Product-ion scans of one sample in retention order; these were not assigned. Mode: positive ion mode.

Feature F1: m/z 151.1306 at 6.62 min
93.060 | 5; 107.072 | 5; 108.015 | 6; 120.079 | 14; 121.998 | 6; 129.004 | 6; 134.094 | 35; 135.102 | 100; 136.100 | 6; 136.113 | 5; 138.012 | 5; 145.953 | 8

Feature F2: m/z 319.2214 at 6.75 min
101.943 | 8; 134.974 | 6; 162.973 | 100; 163.984 | 11; 164.959 | 9; 164.977 | 10; 180.985 | 48; 181.995 | 16; 182.986 | 8; 198.998 | 8; 240.987 | 40; 242.974 | 6; 258.997 | 10; 319.225 | 16

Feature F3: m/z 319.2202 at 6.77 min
134.985 | 9; 162.971 | 100; 163.983 | 12; 164.968 | 14; 166.976 | 13; 180.981 | 61; 182.001 | 9; 198.982 | 11; 199.003 | 10; 240.984 | 45; 241.981 | 11; 242.000 | 9; 258.998 | 9; 301.205 | 9

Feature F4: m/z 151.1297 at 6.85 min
90.998 | 5; 100.011 | 8; 108.022 | 10; 120.076 | 10; 134.095 | 28; 135.102 | 100; 136.105 | 14; 151.130 | 22

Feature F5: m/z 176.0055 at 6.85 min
97.996 | 79; 101.004 | 9; 106.997 | 59; 107.995 | 18; 108.994 | 7; 116.006 | 100; 117.005 | 19; 117.999 | 12; 124.962 | 8; 125.008 | 18; 137.000 | 62; 138.001 | 7; 146.006 | 69; 147.007 | 22

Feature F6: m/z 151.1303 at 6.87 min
91.049 | 4; 99.008 | 5; 107.074 | 6; 118.065 | 10; 120.076 | 10; 122.094 | 4; 131.007 | 8; 132.082 | 8; 134.095 | 38; 135.103 | 100; 136.108 | 8; 138.016 | 9; 151.128 | 18

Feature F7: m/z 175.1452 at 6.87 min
89.985 | 8; 97.992 | 41; 98.991 | 9; 107.000 | 75; 107.996 | 8; 116.006 | 100; 125.008 | 12; 126.000 | 8; 137.000 | 37; 138.003 | 13; 138.988 | 7; 146.006 | 67; 147.004 | 12; 156.958 | 10

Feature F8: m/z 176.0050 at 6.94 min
97.994 | 37; 98.997 | 11; 107.000 | 65; 107.995 | 5; 108.995 | 9; 116.005 | 100; 117.003 | 9; 125.015 | 31; 137.001 | 33; 137.039 | 5; 138.989 | 6; 139.008 | 7; 146.006 | 62; 147.005 | 15

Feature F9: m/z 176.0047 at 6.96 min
97.992 | 23; 98.989 | 5; 99.991 | 11; 107.000 | 95; 107.997 | 6; 116.005 | 100; 117.001 | 11; 125.011 | 23; 137.000 | 49; 138.005 | 17; 138.993 | 10; 146.006 | 46; 146.995 | 18; 156.959 | 5

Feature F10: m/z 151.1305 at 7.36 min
108.074 | 6; 120.075 | 15; 121.084 | 4; 134.093 | 19; 135.105 | 100; 136.109 | 13; 138.991 | 4; 151.128 | 22

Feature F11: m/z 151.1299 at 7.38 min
91.053 | 5; 99.007 | 3; 107.074 | 5; 120.084 | 6; 122.095 | 5; 134.094 | 22; 135.103 | 100; 136.110 | 7; 138.016 | 6; 139.013 | 3; 148.115 | 4; 151.129 | 29

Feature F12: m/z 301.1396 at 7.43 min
101.947 | 7; 103.009 | 4; 146.995 | 7; 165.010 | 10; 180.980 | 5; 223.942 | 4; 225.012 | 5; 245.081 | 6; 301.139 | 100

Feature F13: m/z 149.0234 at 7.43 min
91.055 | 5; 105.954 | 4; 118.065 | 6; 120.081 | 9; 121.088 | 4; 123.970 | 5; 134.093 | 19; 135.105 | 100; 136.108 | 9; 138.013 | 6; 149.024 | 18

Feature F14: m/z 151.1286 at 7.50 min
104.051 | 4; 106.058 | 4; 108.012 | 5; 109.016 | 5; 118.071 | 4; 120.082 | 10; 134.095 | 34; 135.104 | 100; 136.103 | 13; 138.024 | 3; 148.104 | 3; 149.020 | 3; 151.128 | 35

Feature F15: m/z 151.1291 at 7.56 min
105.060 | 3; 107.078 | 5; 120.079 | 4; 128.998 | 3; 134.094 | 28; 135.102 | 100; 136.107 | 11; 137.108 | 5; 138.020 | 3; 151.129 | 23

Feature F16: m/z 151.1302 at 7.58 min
74.015 | 6; 94.067 | 4; 106.060 | 7; 107.075 | 4; 120.078 | 17; 122.090 | 5; 132.082 | 7; 134.095 | 31; 134.948 | 8; 135.069 | 4; 135.104 | 100; 136.108 | 20; 148.116 | 5; 151.131 | 29

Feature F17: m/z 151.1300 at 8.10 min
120.080 | 7; 134.096 | 34; 135.104 | 100; 136.107 | 12; 151.133 | 15

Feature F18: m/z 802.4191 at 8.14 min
134.099 | 27; 135.091 | 27; 234.145 | 47; 244.127 | 27; 262.136 | 28; 263.150 | 30; 384.180 | 100; 545.259 | 29; 645.297 | 49; 645.319 | 59; 784.405 | 26; 785.363 | 26; 799.466 | 37; 799.604 | 30

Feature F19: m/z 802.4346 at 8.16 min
134.094 | 68; 234.141 | 43; 244.130 | 79; 262.146 | 28; 266.119 | 36; 384.171 | 100; 385.168 | 30; 645.306 | 89; 784.345 | 45; 784.422 | 40; 785.328 | 38; 802.430 | 27

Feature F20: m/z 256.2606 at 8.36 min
102.094 | 4; 111.056 | 4; 116.101 | 5; 139.085 | 8; 152.138 | 4; 167.079 | 11; 179.949 | 4; 181.157 | 5; 196.118 | 3; 197.123 | 5; 237.135 | 5; 238.148 | 5; 238.175 | 5; 256.261 | 100

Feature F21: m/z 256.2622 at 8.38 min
102.096 | 5; 111.052 | 8; 126.979 | 5; 139.088 | 4; 153.063 | 4; 167.083 | 14; 181.151 | 9; 196.112 | 8; 209.131 | 7; 210.149 | 4; 223.132 | 4; 238.167 | 8; 239.170 | 4; 256.262 | 100

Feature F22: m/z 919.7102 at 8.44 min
565.940 | 68; 619.498 | 100; 790.010 | 65; 917.734 | 86; 919.717 | 78

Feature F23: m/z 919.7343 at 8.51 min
320.231 | 44; 639.504 | 56; 789.959 | 45; 915.621 | 55; 916.703 | 51; 917.646 | 67; 917.715 | 100; 919.744 | 91

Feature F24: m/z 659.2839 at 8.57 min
251.168 | 5; 375.306 | 4; 659.284 | 100

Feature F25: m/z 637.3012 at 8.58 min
133.103 | 11; 147.111 | 16; 189.160 | 9; 239.054 | 17; 337.026 | 61; 337.238 | 9; 338.022 | 10; 393.078 | 26; 525.183 | 19; 581.231 | 22; 582.190 | 13; 582.252 | 15; 634.525 | 9; 637.298 | 100

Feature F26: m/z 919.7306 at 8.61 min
277.200 | 29; 317.190 | 34; 581.238 | 35; 637.301 | 53; 637.475 | 48; 639.494 | 34; 641.468 | 30; 677.986 | 33; 790.008 | 27; 915.723 | 32; 916.713 | 33; 917.630 | 34; 917.705 | 66; 919.733 | 100

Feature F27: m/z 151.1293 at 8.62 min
120.081 | 10; 134.096 | 38; 135.104 | 100; 136.105 | 11; 151.132 | 18

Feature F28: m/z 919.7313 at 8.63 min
317.191 | 21; 318.229 | 38; 319.230 | 48; 638.470 | 21; 639.494 | 26; 677.923 | 34; 789.965 | 58; 915.677 | 23; 916.714 | 24; 917.649 | 37; 917.703 | 47; 919.724 | 100

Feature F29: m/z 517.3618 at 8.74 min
177.086 | 100; 178.089 | 14; 193.117 | 32; 194.111 | 9; 207.098 | 19; 223.130 | 13; 239.175 | 8; 253.144 | 12; 295.186 | 31; 325.195 | 28; 367.238 | 30; 371.237 | 17; 413.283 | 38; 443.294 | 12

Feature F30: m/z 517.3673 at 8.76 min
177.086 | 100; 178.090 | 12; 193.118 | 28; 207.092 | 15; 223.128 | 11; 253.139 | 18; 295.184 | 31; 325.197 | 31; 326.200 | 8; 367.243 | 22; 371.239 | 24; 413.287 | 26; 443.295 | 15; 485.338 | 8

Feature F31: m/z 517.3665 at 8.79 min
177.089 | 100; 178.088 | 9; 191.104 | 6; 193.117 | 32; 207.101 | 14; 223.128 | 14; 253.142 | 12; 295.186 | 10; 325.197 | 23; 367.242 | 15; 371.241 | 32; 372.242 | 11; 413.285 | 17; 443.297 | 12

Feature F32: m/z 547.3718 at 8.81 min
177.086 | 100; 178.088 | 27; 193.115 | 20; 207.095 | 15; 223.131 | 23; 253.139 | 33; 295.178 | 18; 325.198 | 30; 341.222 | 9; 367.240 | 19; 371.241 | 33; 413.277 | 22; 443.295 | 16; 485.324 | 9

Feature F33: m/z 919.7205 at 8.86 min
317.202 | 58; 599.494 | 48; 635.449 | 46; 677.983 | 90; 789.992 | 100; 915.651 | 44; 916.645 | 49; 916.700 | 88; 917.724 | 50

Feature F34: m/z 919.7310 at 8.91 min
317.202 | 97; 320.202 | 34; 339.298 | 43; 619.521 | 56; 637.435 | 50; 639.451 | 33; 677.994 | 38; 915.600 | 41; 915.712 | 41; 916.636 | 43; 916.718 | 54; 917.643 | 51; 917.722 | 100; 919.726 | 94

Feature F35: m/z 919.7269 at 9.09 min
263.224 | 56; 317.209 | 99; 619.552 | 72; 638.502 | 56; 639.467 | 56; 677.951 | 61; 789.942 | 100; 789.997 | 88; 915.620 | 53; 915.670 | 74; 915.716 | 94; 916.808 | 66; 917.611 | 83; 917.677 | 56

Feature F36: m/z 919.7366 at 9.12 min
317.195 | 45; 319.240 | 44; 619.521 | 49; 627.437 | 33; 635.424 | 36; 637.514 | 32; 639.466 | 54; 677.891 | 34; 677.986 | 43; 789.934 | 72; 915.664 | 45; 916.677 | 55; 917.701 | 68; 919.734 | 100

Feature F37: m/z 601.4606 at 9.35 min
177.087 | 100; 178.092 | 11; 179.105 | 12; 193.117 | 55; 194.123 | 15; 295.182 | 21; 337.224 | 62; 367.237 | 26; 409.263 | 10; 455.331 | 56; 456.321 | 18; 456.346 | 17; 497.374 | 19; 527.396 | 27

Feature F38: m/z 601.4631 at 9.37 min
177.088 | 100; 179.102 | 12; 193.119 | 45; 223.130 | 11; 295.182 | 12; 337.229 | 51; 367.241 | 25; 409.288 | 18; 455.335 | 80; 456.332 | 23; 497.381 | 19; 527.388 | 20; 599.428 | 14; 599.445 | 15

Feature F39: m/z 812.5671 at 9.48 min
150.126 | 100; 151.131 | 12; 184.058 | 7; 451.195 | 8; 477.159 | 6; 529.352 | 7; 531.373 | 9; 580.256 | 11; 664.383 | 6; 809.443 | 14; 809.560 | 7; 810.331 | 6; 810.423 | 16; 810.591 | 9

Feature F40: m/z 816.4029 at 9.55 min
150.127 | 100; 151.131 | 35; 184.070 | 11; 346.125 | 8; 435.089 | 8; 435.138 | 8; 515.152 | 8; 562.193 | 9; 562.240 | 12; 580.265 | 21; 812.561 | 9; 812.616 | 8; 813.550 | 8; 813.604 | 10

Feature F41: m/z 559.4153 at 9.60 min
177.087 | 100; 178.090 | 8; 193.119 | 43; 207.099 | 9; 223.127 | 10; 295.187 | 43; 325.195 | 9; 337.233 | 12; 367.245 | 26; 413.283 | 40; 414.284 | 10; 455.334 | 22; 456.331 | 6; 485.346 | 17

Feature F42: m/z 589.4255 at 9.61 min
177.088 | 100; 178.091 | 14; 193.120 | 25; 207.098 | 16; 223.131 | 19; 265.173 | 10; 295.183 | 42; 325.191 | 14; 337.236 | 16; 367.243 | 18; 413.285 | 49; 414.292 | 11; 455.337 | 26; 485.345 | 20

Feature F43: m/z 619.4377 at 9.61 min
177.088 | 100; 178.084 | 15; 191.109 | 15; 193.120 | 63; 223.124 | 15; 265.170 | 24; 295.187 | 35; 337.240 | 16; 341.231 | 32; 367.240 | 19; 383.263 | 18; 413.288 | 33; 414.288 | 14; 485.348 | 18

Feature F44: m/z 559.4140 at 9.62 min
177.087 | 100; 178.090 | 11; 193.118 | 36; 223.126 | 14; 253.141 | 10; 295.186 | 26; 325.197 | 7; 337.230 | 15; 367.245 | 25; 413.285 | 34; 414.287 | 12; 455.333 | 16; 456.340 | 7; 485.341 | 11

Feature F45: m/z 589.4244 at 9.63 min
177.087 | 100; 178.090 | 15; 193.118 | 31; 194.120 | 11; 223.129 | 16; 265.174 | 14; 295.184 | 34; 325.199 | 17; 337.232 | 14; 341.226 | 10; 367.244 | 20; 413.284 | 43; 455.329 | 16; 485.342 | 20

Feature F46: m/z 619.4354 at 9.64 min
177.087 | 100; 193.107 | 19; 194.122 | 13; 223.129 | 22; 253.132 | 13; 265.176 | 21; 295.186 | 33; 337.225 | 15; 341.219 | 17; 367.240 | 18; 413.285 | 38; 414.285 | 13; 455.316 | 16; 485.319 | 22

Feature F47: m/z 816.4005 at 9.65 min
150.128 | 100; 151.124 | 29; 152.138 | 7; 435.135 | 9; 436.121 | 6; 489.169 | 7; 503.206 | 10; 560.252 | 6; 562.170 | 7; 562.250 | 24; 580.247 | 15; 581.249 | 16; 813.644 | 8; 814.425 | 7

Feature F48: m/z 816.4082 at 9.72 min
150.128 | 100; 151.129 | 32; 152.133 | 9; 205.098 | 16; 435.112 | 11; 495.177 | 8; 496.170 | 9; 562.237 | 11; 563.229 | 12; 580.206 | 8; 580.245 | 12; 581.275 | 8; 814.616 | 9; 816.412 | 26

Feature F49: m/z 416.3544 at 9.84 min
121.098 | 6; 153.129 | 6; 184.153 | 5; 205.186 | 5; 221.221 | 5; 240.229 | 9; 303.277 | 5; 304.306 | 6; 321.314 | 30; 322.313 | 13; 338.340 | 100; 339.345 | 45; 340.348 | 7

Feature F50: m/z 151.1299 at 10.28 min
91.057 | 6; 99.014 | 6; 104.047 | 4; 110.014 | 14; 120.074 | 5; 121.080 | 4; 128.017 | 5; 131.004 | 4; 134.097 | 43; 135.102 | 100; 136.107 | 9; 138.019 | 8; 139.015 | 8; 151.131 | 29

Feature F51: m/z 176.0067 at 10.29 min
97.996 | 30; 98.018 | 7; 99.985 | 9; 106.999 | 75; 107.997 | 13; 108.997 | 16; 116.005 | 75; 117.005 | 11; 118.940 | 8; 125.011 | 20; 136.999 | 66; 146.008 | 100; 147.007 | 20; 148.002 | 8

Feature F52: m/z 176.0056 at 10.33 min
90.984 | 14; 97.996 | 27; 99.941 | 7; 106.999 | 53; 107.995 | 7; 116.005 | 100; 117.004 | 11; 117.998 | 5; 134.985 | 6; 137.001 | 31; 138.003 | 11; 146.007 | 49; 147.005 | 18; 148.002 | 6

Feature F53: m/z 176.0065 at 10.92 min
97.996 | 33; 101.008 | 10; 107.000 | 98; 107.996 | 19; 109.000 | 13; 116.006 | 100; 117.003 | 17; 118.941 | 9; 125.009 | 51; 137.001 | 61; 137.996 | 18; 139.051 | 9; 146.005 | 80; 147.008 | 22

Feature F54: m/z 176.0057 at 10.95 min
89.982 | 7; 90.984 | 6; 97.995 | 22; 98.995 | 9; 107.000 | 85; 107.996 | 24; 116.004 | 78; 117.001 | 16; 118.002 | 10; 125.008 | 7; 137.000 | 88; 137.997 | 7; 146.006 | 100; 147.007 | 16

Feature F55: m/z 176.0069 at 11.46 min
90.983 | 14; 97.993 | 33; 98.991 | 6; 107.000 | 99; 108.997 | 6; 116.005 | 100; 116.999 | 13; 119.002 | 7; 125.010 | 12; 136.999 | 83; 137.999 | 18; 146.007 | 74; 147.003 | 19; 156.959 | 17

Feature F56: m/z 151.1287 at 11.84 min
90.008 | 6; 94.069 | 4; 108.015 | 5; 109.021 | 5; 120.078 | 4; 131.005 | 5; 134.095 | 41; 135.103 | 100; 136.106 | 16; 137.108 | 7; 138.013 | 9; 139.021 | 8; 151.129 | 38

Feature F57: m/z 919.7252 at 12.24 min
109.107 | 34; 277.206 | 32; 317.218 | 51; 319.189 | 62; 319.222 | 54; 627.426 | 33; 639.454 | 31; 789.937 | 59; 790.008 | 73; 915.705 | 63; 917.613 | 45; 917.675 | 47; 919.721 | 100

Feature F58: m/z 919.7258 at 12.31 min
317.192 | 62; 565.937 | 67; 621.481 | 56; 637.495 | 76; 639.485 | 89; 789.934 | 69; 789.982 | 75; 790.025 | 56; 915.756 | 64; 916.693 | 71; 917.706 | 100; 917.756 | 77; 919.715 | 73

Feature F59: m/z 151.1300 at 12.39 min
120.080 | 9; 134.097 | 35; 135.104 | 100; 136.108 | 11; 151.131 | 24

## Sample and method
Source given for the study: Fungi
Mass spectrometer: maXis
Study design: A collection of fungal isolates from varied environments profiled by LC-MS on a maXis instrument for the GNPS platform.
Sample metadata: method: maXis
Dataset: Fungi Collection
Keywords: Fungi
MassIVE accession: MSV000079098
